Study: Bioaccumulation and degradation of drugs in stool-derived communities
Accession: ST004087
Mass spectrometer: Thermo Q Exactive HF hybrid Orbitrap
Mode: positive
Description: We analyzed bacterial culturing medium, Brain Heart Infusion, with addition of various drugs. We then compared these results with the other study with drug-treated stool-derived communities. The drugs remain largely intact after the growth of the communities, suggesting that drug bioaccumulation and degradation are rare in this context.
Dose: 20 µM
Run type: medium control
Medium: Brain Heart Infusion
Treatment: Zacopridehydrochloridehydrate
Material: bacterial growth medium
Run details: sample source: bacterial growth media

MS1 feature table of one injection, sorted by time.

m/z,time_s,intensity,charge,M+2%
838.445,143,3.8e6,1,-
313.128,143,3.5e6,-,-
275.171,143,2.9e6,-,-
617.329,143,2.4e6,-,-
346.234,143,2.2e6,-,-
461.260,143,2.0e6,-,-
318.202,143,2.0e6,-,-
358.120,143,1.9e6,-,-
614.306,143,1.8e6,-,-
859.395,143,1.3e6,-,-
591.254,143,1.3e6,-,-
539.319,143,1.0e6,-,-
689.434,143,9.1e5,-,-
286.140,143,7.4e5,-,-
87.103,143,6.9e5,-,-
463.255,143,6.8e5,-,-
329.182,143,4.0e6,-,-
326.207,143,3.5e6,-,-
553.298,143,3.2e6,-,-
320.164,143,3.1e6,-,-
132.131,143,2.8e6,-,-
257.147,144,2.5e6,-,-
117.726,144,2.3e6,-,-
547.297,144,1.7e6,-,-
236.162,144,2.3e6,-,-
140.068,144,2.0e6,-,-
198.124,144,8.5e5,-,-
462.303,144,3.4e6,-,-
821.439,144,2.0e6,-,-
118.449,144,1.8e6,-,-
443.286,145,3.1e6,-,-
292.166,145,4.1e6,-,-
62.061,145,4.0e6,-,-
405.271,145,1.9e6,-,-
97.076,145,1.5e6,-,-
635.340,146,4.6e6,1,-
326.148,146,4.2e6,-,-
600.247,146,3.6e6,-,-
70.066,146,2.6e6,-,-
181.097,146,2.6e6,-,-
